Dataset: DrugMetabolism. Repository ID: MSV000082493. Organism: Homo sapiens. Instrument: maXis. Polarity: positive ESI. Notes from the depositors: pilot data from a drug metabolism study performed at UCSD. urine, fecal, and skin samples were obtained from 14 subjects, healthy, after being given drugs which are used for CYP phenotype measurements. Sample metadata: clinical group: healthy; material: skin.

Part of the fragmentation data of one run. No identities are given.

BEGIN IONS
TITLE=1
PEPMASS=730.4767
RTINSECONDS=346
89.0552 2
133.0863 1
144.0741 1
166.0895 1
175.0917 1
177.1122 3
188.1155 1
199.1226 1
217.1043 1
254.1440 1
276.1563 1
337.1062 1
341.3219 1
365.1321 1
639.6127 1
698.4885 1
715.5402 1
719.5042 1
719.9915 1
726.5649 1
726.7119 1
727.4203 1
727.4766 1
727.5645 1
728.0051 5
728.2086 1
728.5010 7
730.4752 100
END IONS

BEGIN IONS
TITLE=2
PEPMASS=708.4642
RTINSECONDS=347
85.0955 1
89.0554 1
117.0855 1
131.0696 1
133.0821 1
155.0980 1
166.0863 1
177.1105 2
221.1395 1
243.1475 1
291.2240 1
365.1393 3
529.3192 1
697.4760 1
697.9723 1
705.3948 1
705.4498 1
705.4887 1
705.9892 6
706.4151 1
706.4862 3
708.4629 100
END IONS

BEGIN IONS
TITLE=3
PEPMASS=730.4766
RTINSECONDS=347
85.0938 1
89.0534 1
99.1139 1
133.0824 2
144.0634 1
157.1223 1
166.0868 1
177.1105 3
217.1060 1
233.1696 1
249.1310 1
365.1260 1
401.2384 1
540.9316 1
658.2641 1
686.4320 1
687.6758 1
699.5466 1
719.4883 1
719.9973 1
720.4930 2
726.5084 1
727.2668 1
727.4515 1
727.5969 1
727.9960 5
728.4927 3
730.4772 100
END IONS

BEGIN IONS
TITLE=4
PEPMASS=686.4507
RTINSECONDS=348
89.0562 1
99.0779 1
101.0922 1
115.0711 1
117.0870 4
133.0809 2
157.1031 1
175.1307 2
177.1086 2
185.1140 1
186.1217 5
215.1443 4
221.1342 1
233.1712 1
243.1532 1
244.1658 3
273.1865 2
302.2118 1
331.2127 1
447.2898 2
503.3241 1
505.3151 1
621.4158 1
675.9653 1
679.4595 1
683.9727 6
684.4755 6
686.4493 100
END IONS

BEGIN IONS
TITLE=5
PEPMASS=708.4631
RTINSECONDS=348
89.0538 1
133.0825 1
144.0779 1
166.0844 1
210.1156 1
227.1854 1
267.1602 1
320.1799 1
336.2541 1
337.1642 1
365.0999 1
365.1364 7
366.1350 1
377.2174 1
664.9641 1
697.4661 1
703.7451 1
705.4700 3
705.9863 5
706.4881 5
706.6122 1
708.4623 100
END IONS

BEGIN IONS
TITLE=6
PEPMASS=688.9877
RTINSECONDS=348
186.1223 4
686.4496 100
686.9514 77
687.4523 33
END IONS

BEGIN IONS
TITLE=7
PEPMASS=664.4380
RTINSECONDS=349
89.0552 1
117.0861 1
133.0838 2
144.0759 1
155.0963 1
177.1100 1
199.1241 1
221.1363 1
243.1497 1
653.4388 1
653.9432 1
661.4510 1
661.9562 5
662.4520 3
664.4371 100
END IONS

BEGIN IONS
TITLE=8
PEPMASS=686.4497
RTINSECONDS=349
115.0699 3
117.0873 4
133.0817 1
157.1008 2
157.1190 2
175.1332 1
177.1116 1
185.1134 2
186.1239 5
210.1177 1
214.1363 2
215.1429 3
243.1564 1
244.1639 4
273.1837 3
302.2080 1
313.1978 2
387.2437 1
389.2503 2
447.2950 2
505.3312 2
562.3627 1
621.4128 1
675.9647 1
679.4526 1
683.9731 5
684.4727 5
686.4493 100
END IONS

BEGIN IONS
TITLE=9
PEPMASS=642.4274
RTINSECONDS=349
89.0534 3
102.0645 1
117.0857 1
133.0845 2
144.0712 1
155.0998 1
175.1310 1
177.1108 3
199.1236 1
210.1135 1
221.1369 1
232.1319 1
233.1760 1
243.1502 1
265.1637 1
287.1779 1
291.1980 1
313.2775 1
325.2000 1
337.0989 1
369.2279 1
387.2468 1
483.3671 1
631.4315 2
639.9397 2
640.4507 4
640.9114 1
642.4242 100
END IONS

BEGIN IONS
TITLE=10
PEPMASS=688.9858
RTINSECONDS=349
81.0253 2
157.0992 3
175.1316 4
185.1130 2
186.1221 7
214.1346 3
243.1580 3
244.1657 4
273.1869 2
447.2930 3
505.3369 2
621.4200 2
686.4508 100
686.9512 80
687.4526 36
END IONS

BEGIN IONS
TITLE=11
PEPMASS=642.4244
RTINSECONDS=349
89.0533 1
115.0706 1
117.0881 1
133.0841 2
175.1321 1
177.1143 1
188.1039 1
199.1274 1
221.1392 1
243.1512 1
505.7980 1
631.4328 1
631.9333 1
632.4432 1
639.9446 4
640.4496 3
642.4234 100
END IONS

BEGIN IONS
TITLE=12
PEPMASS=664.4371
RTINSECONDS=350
87.0386 1
89.0542 2
117.0860 1
133.0834 1
144.0737 1
166.0867 1
175.0896 1
177.1112 1
221.1366 1
232.1225 1
276.1517 1
336.2527 1
365.1387 1
402.2907 1
632.4472 1
653.4450 2
654.4574 1
661.4230 1
661.4716 1
661.9599 5
662.4581 7
664.4362 100
END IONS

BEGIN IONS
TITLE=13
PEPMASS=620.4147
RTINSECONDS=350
89.0539 2
133.0840 3
144.0756 1
177.1105 2
221.1404 1
245.9352 2
246.9185 1
269.9365 1
285.9505 1
289.9402 1
290.9298 2
331.9530 2
333.9471 1
351.9558 1
393.9684 3
413.9735 2
415.9740 2
455.9876 3
475.9948 4
477.9894 6
478.9879 1
540.0060 13
541.0143 2
558.0176 5
617.4728 1
617.9344 2
618.4380 4
620.4103 100
END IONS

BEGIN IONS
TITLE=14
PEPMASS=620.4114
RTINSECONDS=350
89.0551 2
133.0827 3
166.0874 1
177.1104 2
199.1246 1
212.9144 1
221.1383 1
245.9359 1
247.9321 1
269.9379 1
331.9525 1
351.9591 1
393.9695 2
413.9757 2
415.9728 1
455.9874 1
475.9934 2
477.9898 2
540.0069 6
541.0101 1
558.0161 2
609.4200 1
609.9202 1
617.4424 1
617.4771 1
617.9326 4
618.4374 2
620.4114 100
END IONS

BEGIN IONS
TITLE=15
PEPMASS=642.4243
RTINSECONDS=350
89.0524 1
117.0871 1
133.0820 2
137.0039 1
144.0730 1
175.1314 2
177.1105 1
188.0976 1
210.1121 1
221.1426 1
232.1327 1
325.1998 1
336.2537 1
337.1041 1
484.2892 1
598.4131 1
631.4299 1
632.4512 1
639.4408 1
639.9451 3
640.4496 3
642.4235 100
END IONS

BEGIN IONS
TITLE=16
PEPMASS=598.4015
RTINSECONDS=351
85.0961 1
89.0538 2
124.0767 1
133.0825 2
144.0744 1
155.0967 1
166.0845 1
177.1096 2
221.1373 1
232.1256 1
265.1612 1
341.3386 1
587.4027 1
587.9022 2
588.4239 1
595.9143 2
596.3709 1
596.4378 1
598.3975 100
END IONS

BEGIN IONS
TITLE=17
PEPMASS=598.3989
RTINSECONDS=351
89.0547 1
133.0824 1
166.0866 1
177.1107 2
188.1017 1
221.1355 1
243.1484 1
254.1418 1
587.4081 1
587.9118 1
588.4114 1
595.9196 3
596.4220 3
598.3981 100
END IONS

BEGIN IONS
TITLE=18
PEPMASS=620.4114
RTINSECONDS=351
89.0554 2
133.0834 2
177.1098 1
243.9398 1
245.9369 2
247.9320 2
265.9468 2
267.9445 1
269.9368 2
289.9453 1
290.9315 1
329.9566 1
331.9518 3
351.9563 1
393.9707 4
413.9783 4
415.9739 2
455.9869 2
475.9932 4
477.9910 8
540.0076 15
558.0160 8
609.9203 1
617.4464 2
617.9395 2
618.4341 3
618.4814 1
620.4110 100
END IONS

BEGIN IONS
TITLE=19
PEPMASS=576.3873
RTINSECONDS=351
89.0559 3
102.0635 1
111.1114 1
124.0778 1
133.0829 3
144.0752 1
146.0891 1
155.0986 2
164.1031 1
177.1106 3
188.1014 1
199.1252 1
221.1356 1
243.1520 1
565.3873 1
565.8960 1
573.4225 1
573.9059 1
574.4128 1
576.3849 100
END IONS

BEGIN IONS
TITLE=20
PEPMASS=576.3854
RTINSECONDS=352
89.0537 1
133.0835 1
144.0754 1
166.0851 1
177.1113 1
199.1249 1
221.1371 1
232.1314 1
377.2113 1
439.2526 1
565.3915 1
565.8997 1
573.9025 1
574.4139 1
576.3848 100
END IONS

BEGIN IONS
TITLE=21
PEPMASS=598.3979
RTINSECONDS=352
89.0550 2
133.0822 1
144.0737 1
166.0865 1
188.1018 1
221.1351 1
232.1300 1
254.1427 1
417.2444 1
439.2654 1
439.7452 1
461.2619 1
565.3886 1
565.9054 1
587.4090 1
588.4176 1
595.4676 1
595.9204 2
596.4267 2
598.3969 100
END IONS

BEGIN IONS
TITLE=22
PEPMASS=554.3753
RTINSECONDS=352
80.0482 1
89.0544 3
102.0646 1
111.0675 1
124.0733 1
133.0835 4
143.1002 1
155.0944 1
166.0901 1
177.1112 5
178.1168 1
188.1033 1
199.1212 2
221.1361 1
239.2369 1
276.1717 1
277.2249 1
295.2279 1
543.3844 1
544.3898 1
550.6297 1
551.3984 1
551.6298 6
551.8934 1
552.3973 1
552.6373 2
554.3713 100
END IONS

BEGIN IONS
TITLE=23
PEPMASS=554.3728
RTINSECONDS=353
89.0557 2
133.0833 3
155.0975 1
177.1104 2
188.1013 1
199.1245 1
210.1157 1
221.1395 1
277.2173 1
417.2450 1
543.3817 2
543.8818 1
551.6294 4
551.8953 1
552.3933 2
552.6365 1
554.3722 100
END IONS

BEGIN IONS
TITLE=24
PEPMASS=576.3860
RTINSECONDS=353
89.0556 1
133.0831 2
166.0852 1
183.1427 1
199.1220 1
210.1131 1
221.1369 1
232.1327 1
277.2147 1
295.2285 1
338.1108 1
358.2749 1
380.2715 1
565.3988 1
565.9056 1
569.3205 1
573.4196 1
573.9059 1
574.4005 1
574.4642 1
574.8835 1
576.3856 100
END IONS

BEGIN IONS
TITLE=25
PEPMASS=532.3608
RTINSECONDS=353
80.0482 2
83.0808 1
85.0969 1
87.0383 1
89.0551 4
102.0638 1
124.0773 1
133.0831 8
144.0755 1
155.0958 2
166.0876 1
169.1943 1
177.1100 5
188.1016 1
199.1234 2
221.1355 2
529.2844 1
530.3759 1
532.3598 100
END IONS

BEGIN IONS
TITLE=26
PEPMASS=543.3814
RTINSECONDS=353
89.0551 100
117.0866 14
133.0816 16
144.0721 27
146.0928 8
155.0952 10
166.0890 29
177.1107 25
188.1022 49
210.1161 15
221.1393 12
232.1273 37
239.1501 10
254.1415 18
276.1587 10
305.1525 8
320.1202 9
336.2522 14
341.3379 10
358.7589 10
377.2110 17
417.2356 27
417.7428 9
421.2469 9
477.9359 8
515.3521 9
541.4095 22
543.3867 33
END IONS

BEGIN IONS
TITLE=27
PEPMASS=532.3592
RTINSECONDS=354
89.0551 2
133.0812 2
155.0955 1
166.0879 1
177.1101 2
188.1006 1
199.1251 1
221.1369 1
232.1263 1
341.3422 1
395.2260 1
521.3721 1
522.3637 1
529.8867 1
530.3906 1
532.3586 100
END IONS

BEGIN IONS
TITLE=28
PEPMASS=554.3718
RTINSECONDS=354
89.0556 1
95.0817 1
133.0826 2
144.0764 1
166.0871 1
166.1066 1
177.1095 2
210.1129 1
239.2395 1
254.1447 1
277.2130 2
295.1702 1
296.2393 1
395.7213 1
417.7504 1
521.8662 1
543.3859 2
543.8798 1
544.3741 1
550.6248 1
551.3073 1
551.3378 1
551.4771 1
551.6341 9
551.8939 1
552.3967 2
552.6349 2
554.3719 100
END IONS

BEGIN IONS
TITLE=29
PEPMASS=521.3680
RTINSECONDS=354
83.0729 15
89.0566 100
102.0503 15
109.0965 15
133.0830 69
144.0721 53
166.0885 78
177.1107 59
188.1006 61
195.2237 15
232.1291 22
276.1622 20
333.1913 16
351.2057 15
384.2278 34
395.2339 25
395.7206 19
472.3597 15
473.3335 15
508.3055 18
519.3362 19
519.3624 30
519.4087 21
END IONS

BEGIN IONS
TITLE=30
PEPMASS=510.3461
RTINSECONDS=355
85.0942 1
89.0535 2
133.0841 1
141.1639 1
144.0761 1
155.0987 1
166.0881 1
177.1110 3
188.1012 1
210.1128 1
221.1405 1
373.2228 1
427.3397 1
499.3587 1
499.8518 1
508.3561 1
510.3459 100
END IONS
